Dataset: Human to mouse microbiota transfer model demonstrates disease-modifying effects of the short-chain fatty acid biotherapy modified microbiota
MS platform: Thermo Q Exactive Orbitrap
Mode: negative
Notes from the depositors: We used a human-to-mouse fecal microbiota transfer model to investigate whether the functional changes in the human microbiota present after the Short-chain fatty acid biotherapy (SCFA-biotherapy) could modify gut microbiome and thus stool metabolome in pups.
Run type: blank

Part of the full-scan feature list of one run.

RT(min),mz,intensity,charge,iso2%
23.98,90.9652,3.4e4,-,-
24.03,282.8997,3.6e4,-,-
24.07,204.4292,3.5e4,-,-
24.15,94.9926,5.7e4,-,-
24.20,341.8675,3.4e4,-,-
24.20,356.8397,3.4e4,-,-
24.21,116.9504,3.6e4,-,-
24.21,90.9641,3.3e4,-,-
24.28,94.9926,6.2e4,-,-
24.39,94.9926,6.3e4,-,-
24.41,408.8279,4.3e4,-,-
24.44,530.7662,3.8e4,-,-
24.44,233.9120,3.4e4,-,-
24.49,132.0565,4.0e4,-,-
24.52,94.9926,7.3e4,-,-
24.65,94.9926,6.3e4,-,-
24.68,313.8598,3.3e4,-,-
24.72,489.7892,3.3e4,-,-
24.77,656.7192,3.6e4,-,-
24.80,356.8393,3.5e4,-,-
24.81,254.9013,3.8e4,-,-
24.90,94.9927,7.2e4,-,-
24.90,316.8661,3.7e4,-,-
24.90,550.7602,3.4e4,-,-
24.93,191.0568,3.5e4,-,-
24.98,286.8896,7.1e4,-,-
24.99,90.9611,5.6e4,-,-
25.02,90.9768,3.5e4,-,-
25.02,90.9651,3.3e4,-,-
25.14,508.7744,3.3e4,-,-
25.22,348.3592,4.0e4,-,-
25.35,90.9769,3.8e4,-,-
25.37,253.8882,3.5e4,-,-
25.38,94.9926,6.6e4,-,-
25.41,90.9804,4.3e4,-,-
25.48,94.9927,8.5e4,-,-
25.48,114.9861,3.9e4,-,-
25.49,90.9623,5.0e4,-,-
25.56,283.8805,4.5e4,2,-
25.62,92.9754,3.3e4,-,-
25.64,328.3632,3.6e4,-,-
25.67,90.9769,3.4e4,-,-
25.70,375.8416,3.8e4,-,-
25.74,332.8423,4.0e4,-,-
25.74,273.8983,3.3e4,-,-
25.75,286.8894,7.7e4,-,-
25.75,396.8273,4.3e4,-,-
25.77,150.9592,1.0e5,-,-
25.77,312.8596,3.5e4,-,-
25.77,90.9651,3.3e4,-,-
25.79,189.9550,3.7e4,-,-
25.80,212.9153,3.3e4,-,-
25.83,149.9624,8.5e4,-,-
25.87,238.9068,7.5e4,-,-
25.88,394.8235,4.2e4,-,-
25.91,497.7777,3.9e4,-,-
25.93,197.0453,3.6e4,-,-
25.95,241.8946,8.7e4,-,-
25.95,90.9620,4.8e4,-,-
25.95,361.8379,3.5e4,-,-
25.96,178.9508,8.2e4,-,-
25.96,249.8833,7.1e4,-,-
25.96,254.4028,3.7e4,-,-
26.01,102.9887,4.9e4,-,-
26.01,273.8986,3.5e4,-,-
26.01,436.8088,3.3e4,-,-
26.04,290.8661,4.1e4,-,-
26.06,190.9516,4.1e4,-,-
26.06,477.7833,3.5e4,-,-
26.08,204.9319,5.5e4,-,-
26.08,352.8380,4.7e4,-,-
26.08,90.9771,3.7e4,-,-
26.12,282.8692,7.7e4,-,-
26.14,92.9672,4.1e4,-,-
26.16,302.8651,1.0e5,-,-
26.17,90.9809,4.4e4,-,-
26.17,356.8390,3.6e4,-,-
26.17,315.8828,3.5e4,-,-
26.21,354.8717,3.7e4,-,-
26.24,530.7658,3.4e4,-,-
26.27,500.7857,4.0e4,-,-
26.29,594.7445,3.6e4,-,-
26.29,492.7976,3.3e4,-,-
26.33,522.7767,3.4e4,-,-
26.33,323.8720,3.4e4,-,-
26.35,90.9800,5.8e4,-,-
26.35,90.9641,5.0e4,-,-
26.35,436.8085,3.7e4,-,-
26.35,254.9012,3.5e4,-,-
26.37,261.8905,8.4e4,-,-
26.38,94.9925,5.9e4,-,-
26.38,199.9100,3.6e4,-,-
26.38,386.8346,3.6e4,-,-
26.38,316.8655,3.5e4,-,-
26.41,94.9641,1.2e5,-,-
26.41,314.8809,9.0e4,-,-
26.41,405.8201,4.4e4,-,-
26.41,231.9135,3.5e4,-,-
26.43,90.9769,3.6e4,-,-
26.45,212.4183,3.6e4,-,-
26.46,230.9108,5.2e4,-,-
26.51,188.9138,3.4e4,-,-
26.53,233.9124,3.8e4,-,-
26.58,458.8021,4.1e4,-,-
26.58,480.7919,4.0e4,-,-
26.59,497.7787,4.2e4,-,-
26.64,200.9328,6.0e4,-,-
26.67,345.8471,3.7e4,-,-
26.69,422.8302,3.5e4,-,-
26.71,522.7770,3.4e4,-,-
26.72,391.8411,4.7e4,-,-
26.72,419.8214,4.0e4,-,-
26.74,340.8710,4.0e4,-,-
26.74,320.8969,3.8e4,-,-
26.74,553.7684,3.7e4,-,-
26.75,196.9356,8.2e4,-,-
26.75,377.8350,5.1e4,-,-
26.75,90.9615,3.7e4,-,-
26.77,388.8324,1.2e5,-,-
26.77,118.9661,1.1e5,-,-
26.79,385.8241,4.8e4,-,-
26.79,447.8046,4.8e4,-,-
26.79,90.9652,3.8e4,-,-
26.79,533.7737,3.6e4,-,-
26.80,427.8090,4.0e4,-,-
26.80,235.1700,3.3e4,-,-
26.82,285.8776,1.2e5,-,-
26.82,469.7947,3.5e4,-,-
26.82,315.8826,3.4e4,-,-
26.82,304.9197,3.3e4,-,-
26.83,380.8480,5.1e4,-,-
26.83,308.8822,5.0e4,-,-
26.83,353.8501,4.3e4,-,-
26.83,489.7892,3.7e4,-,-
26.85,296.8833,1.4e5,-,-
26.85,376.8534,3.4e4,-,-
26.87,408.8283,5.7e4,-,-
26.87,306.8834,4.3e4,-,-
26.87,160.9358,4.1e4,-,-
26.87,359.8663,3.8e4,-,-
26.88,362.8538,1.1e5,-,-
26.88,450.8143,7.4e4,-,-
26.88,397.8316,6.7e4,-,-
26.88,367.8547,4.2e4,-,-
26.88,317.8815,3.5e4,-,-
26.88,534.7826,3.5e4,-,-
26.88,257.4116,3.4e4,-,-
26.90,286.8939,6.8e4,-,-
26.90,438.8062,4.3e4,-,-
26.90,295.3776,3.7e4,-,-
26.91,442.8250,4.1e4,-,-
26.91,354.8719,3.6e4,-,-
26.91,434.8405,3.6e4,-,-
26.91,368.8679,3.4e4,-,-
26.93,412.8485,5.7e4,-,-
26.93,400.8408,5.0e4,-,-
26.93,341.8674,4.3e4,-,-
26.93,223.9250,3.7e4,-,-
26.93,212.4180,3.3e4,-,-
26.95,235.9042,1.4e5,-,-
26.95,494.7974,5.3e4,-,-
26.95,133.0182,3.4e4,-,-
26.95,208.9152,3.4e4,-,-
26.96,350.8679,6.0e4,-,-
26.99,394.8494,9.3e4,-,-
26.99,355.8467,7.4e4,-,-
26.99,330.8728,5.9e4,-,-
26.99,272.8876,4.1e4,-,-
26.99,410.8228,3.7e4,-,-
27.01,289.8992,4.4e4,-,-
27.01,444.7980,4.2e4,-,-
27.01,492.7980,4.1e4,-,-
27.01,312.9009,3.5e4,-,-
27.03,90.9650,3.3e4,-,-
27.04,128.0100,3.9e4,-,-
27.04,155.0096,3.4e4,-,-
27.06,108.9372,1.1e5,-,-
27.06,176.9054,3.6e4,-,-
27.07,172.8302,8.5e4,-,-
27.07,130.0143,7.3e4,-,-
27.07,112.9991,4.0e4,-,-
27.09,127.0147,1.1e5,-,-
27.09,144.0300,7.1e4,-,-
27.09,85.0041,6.4e4,-,-
27.09,90.0194,6.2e4,-,-
27.10,170.8329,1.1e5,-,-
27.10,168.8360,8.0e4,-,-
27.10,174.9089,7.1e4,-,-
27.10,154.0256,7.1e4,-,-
27.10,174.8281,4.8e4,-,-
27.10,112.0151,4.2e4,-,-
27.12,152.9709,1.4e5,-,-
27.12,118.9515,1.3e5,-,-
27.12,102.0195,1.1e5,-,-
27.12,134.8945,1.1e5,-,-
27.12,119.9468,1.1e5,-,-
27.12,168.0413,1.0e5,-,-
27.12,139.0146,9.8e4,-,-
27.12,140.0351,8.9e4,-,-
27.12,329.1525,8.6e4,-,-
27.12,182.0569,8.1e4,-,-
27.12,180.0412,8.1e4,-,-
27.12,156.9080,7.2e4,-,-
27.12,287.9109,7.2e4,-,-
27.12,142.0256,6.8e4,-,-
27.12,180.9259,6.5e4,-,-
27.12,197.8078,6.4e4,-,-
27.12,136.0402,6.2e4,-,-
27.12,101.9806,5.8e4,-,-
27.12,88.0038,5.6e4,-,-
27.12,133.0868,5.4e4,-,-
27.12,162.0306,5.2e4,-,-
27.12,289.9078,5.2e4,-,-
27.12,92.9279,5.2e4,-,-
27.12,242.1756,5.1e4,-,-
27.12,118.0508,4.9e4,-,-
27.12,164.0715,4.9e4,-,-
27.12,328.1547,4.8e4,-,-
27.12,214.7829,4.6e4,-,-
27.12,152.0351,4.4e4,-,-
27.12,195.0661,4.3e4,-,-
27.12,151.0260,4.2e4,-,-
27.12,157.0252,3.8e4,-,-
27.12,197.1181,3.6e4,-,-
27.12,131.0460,3.6e4,-,-
27.14,135.0310,1.4e5,-,-
27.14,155.0459,1.4e5,-,-
27.14,120.0201,1.4e5,-,-
27.14,153.0303,1.3e5,-,-
27.14,124.0150,1.3e5,-,-
27.14,356.1709,1.3e5,-,-
27.14,100.0401,1.2e5,-,-
27.14,174.9542,1.2e5,-,-
27.14,126.0195,1.2e5,-,-
27.14,130.9570,1.2e5,-,-
27.14,391.9069,1.0e5,-,-
27.14,160.8418,1.0e5,-,-
27.14,94.0045,1.0e5,-,-
27.14,116.0351,9.1e4,-,-
27.14,135.0198,8.7e4,-,-
27.14,162.8389,8.7e4,-,-
27.14,233.9238,8.5e4,-,-
27.14,94.0296,7.6e4,-,-
27.14,109.0041,7.0e4,-,-
27.14,192.1152,6.5e4,-,-
27.14,103.0035,6.4e4,-,-
27.14,211.9310,5.9e4,-,-
27.14,87.0197,5.8e4,-,-
27.14,96.0201,5.8e4,-,-
27.14,167.9829,5.6e4,-,-
27.14,123.0311,5.6e4,-,-
27.14,158.9441,5.5e4,-,-
27.14,117.0304,5.5e4,-,-
27.14,177.0069,5.2e4,-,-
27.14,162.0558,5.0e4,-,-
27.14,214.9132,4.9e4,-,-
27.14,161.0121,4.8e4,-,-
27.14,188.0310,4.6e4,-,-
27.14,295.9198,4.6e4,-,-
27.14,132.0301,4.3e4,-,-
27.14,159.0407,4.1e4,-,-
27.14,121.9439,3.4e4,-,-
27.15,115.0146,1.4e5,-,-
27.15,237.9492,1.4e5,-,-
27.15,155.0823,1.3e5,-,-
27.15,414.8721,1.2e5,-,-
27.15,100.9990,1.2e5,-,-
27.15,277.1439,1.1e5,-,-
27.15,156.0663,1.1e5,-,-
27.15,185.1543,1.1e5,-,-
27.15,98.0609,1.0e5,-,-
27.15,377.1365,9.6e4,-,-
27.15,215.0419,9.1e4,-,-
27.15,136.0151,7.8e4,-,-
27.15,165.0411,7.5e4,-,-
27.15,271.0610,7.2e4,-,-
27.15,246.0567,6.9e4,-,-
27.15,144.0453,6.7e4,-,-
27.15,177.0414,6.7e4,-,-
27.15,171.0771,6.5e4,-,-
27.15,129.0668,6.4e4,-,-
27.15,316.8850,6.1e4,-,-
27.15,194.0568,5.9e4,-,-
27.15,183.0772,5.6e4,-,-
27.15,181.0502,5.3e4,-,-
27.15,115.0035,5.3e4,-,-
27.15,215.1649,5.3e4,-,-
27.15,167.0459,5.3e4,-,-
27.15,204.0259,5.1e4,-,-
27.15,181.0614,5.1e4,-,-
27.15,188.9655,4.1e4,-,-
27.15,195.9055,3.5e4,-,-
27.17,170.9966,1.4e5,-,-
27.17,127.9479,1.3e5,-,-
27.17,292.8910,1.2e5,-,-
27.17,191.0571,1.0e5,-,-
27.17,156.0412,1.0e5,-,-
27.17,123.9885,1.0e5,-,-
27.17,117.0554,1.0e5,-,-
27.17,275.9349,9.8e4,-,-
27.17,358.8797,9.6e4,-,-
27.17,155.9466,8.7e4,-,-
27.17,199.0470,7.7e4,-,-
27.17,187.8608,7.7e4,-,-
27.17,338.8938,7.4e4,-,-
27.17,129.0191,7.3e4,-,-
27.17,154.0507,6.4e4,-,-
27.17,159.0304,6.3e4,-,-
27.17,169.0868,5.7e4,-,-
27.17,188.0572,5.7e4,-,-
27.17,132.0665,4.4e4,-,-
27.17,224.1652,4.4e4,-,-
27.17,185.0565,4.2e4,-,-
27.17,134.0469,4.1e4,-,-
27.17,197.0674,3.7e4,-,-
27.17,145.0252,3.4e4,-,-
27.18,140.9858,1.4e5,-,-
27.18,328.9244,1.4e5,-,-
27.18,160.0402,1.3e5,-,-
27.18,101.0354,1.3e5,-,-
27.18,113.0242,1.2e5,-,-
27.18,87.0085,1.1e5,-,-
27.18,142.0507,1.1e5,-,-
27.18,164.8995,1.1e5,-,-
27.18,176.9289,1.1e5,-,-
27.18,197.9575,8.7e4,-,-
27.18,130.0507,7.2e4,-,-
27.18,255.8812,7.0e4,-,-
27.18,170.0568,7.0e4,-,-
27.18,169.0616,7.0e4,-,-
27.18,310.9015,7.0e4,-,-
27.18,253.8832,6.8e4,-,-
27.18,149.0354,6.7e4,-,-
27.18,108.0452,6.3e4,-,-
27.18,176.0349,6.3e4,-,-
27.18,156.9548,6.1e4,-,-
27.18,119.0500,5.5e4,-,-
27.18,111.0085,5.3e4,-,-
27.18,128.0464,5.3e4,-,-
27.18,113.0606,5.2e4,-,-
27.18,149.0603,5.1e4,-,-
27.18,150.0557,4.8e4,-,-
27.18,153.0919,4.6e4,-,-
27.18,232.9359,4.1e4,-,-
27.20,119.0248,1.4e5,-,-
27.20,151.0398,1.3e5,-,-
27.20,194.9055,1.3e5,-,-
27.20,213.7836,1.3e5,-,-
27.20,141.0667,1.1e5,-,-
27.20,127.0399,9.8e4,-,-
27.20,178.9625,8.9e4,-,-
27.20,406.9014,8.4e4,-,-
27.20,146.0357,8.0e4,-,-
27.20,144.0663,6.8e4,-,-
27.20,157.0615,5.9e4,-,-
27.20,272.8831,5.9e4,-,-
27.20,167.0822,5.7e4,-,-
27.20,132.0200,5.2e4,-,-
27.20,221.8740,4.8e4,-,-
27.21,178.0619,1.2e5,-,-
27.21,193.0725,1.0e5,-,-
27.21,154.9596,8.9e4,-,-
27.21,277.9305,7.0e4,-,-
27.21,112.0514,6.6e4,-,-
27.21,307.0843,6.0e4,-,-
27.21,117.0918,5.8e4,-,-
27.21,170.0819,4.9e4,-,-
27.23,162.0670,1.4e5,-,-
27.23,93.0092,1.4e5,-,-
27.23,121.0517,1.4e5,-,-
27.23,154.0620,1.4e5,-,-
27.23,98.0357,1.2e5,-,-
27.23,147.0673,1.2e5,-,-
27.23,189.0778,1.2e5,-,-
27.23,137.0467,1.2e5,-,-
27.23,179.0568,1.1e5,-,-
27.23,104.0252,1.0e5,-,-
27.23,127.0874,1.0e5,-,-
27.23,116.0251,9.5e4,-,-
27.23,133.0405,8.7e4,-,-
27.23,141.0192,8.6e4,-,-
27.23,205.0727,8.3e4,-,-
27.23,180.0776,7.9e4,-,-
27.23,165.0667,7.6e4,-,-
27.23,176.0462,6.6e4,-,-
27.23,104.9998,5.9e4,-,-
27.23,118.9418,5.2e4,-,-
27.23,149.0718,5.0e4,-,-
27.23,192.0776,4.8e4,-,-
27.23,131.0711,3.6e4,-,-
27.24,125.0718,1.4e5,-,-
27.24,94.9894,1.4e5,-,-
27.24,128.0714,1.0e5,-,-
27.24,137.0717,9.8e4,-,-
27.24,160.0621,9.0e4,-,-
27.24,202.0729,8.7e4,-,-
27.24,135.0561,7.3e4,-,-
27.24,173.0462,6.9e4,-,-
27.24,153.0667,6.8e4,-,-
27.24,172.0620,6.3e4,-,-
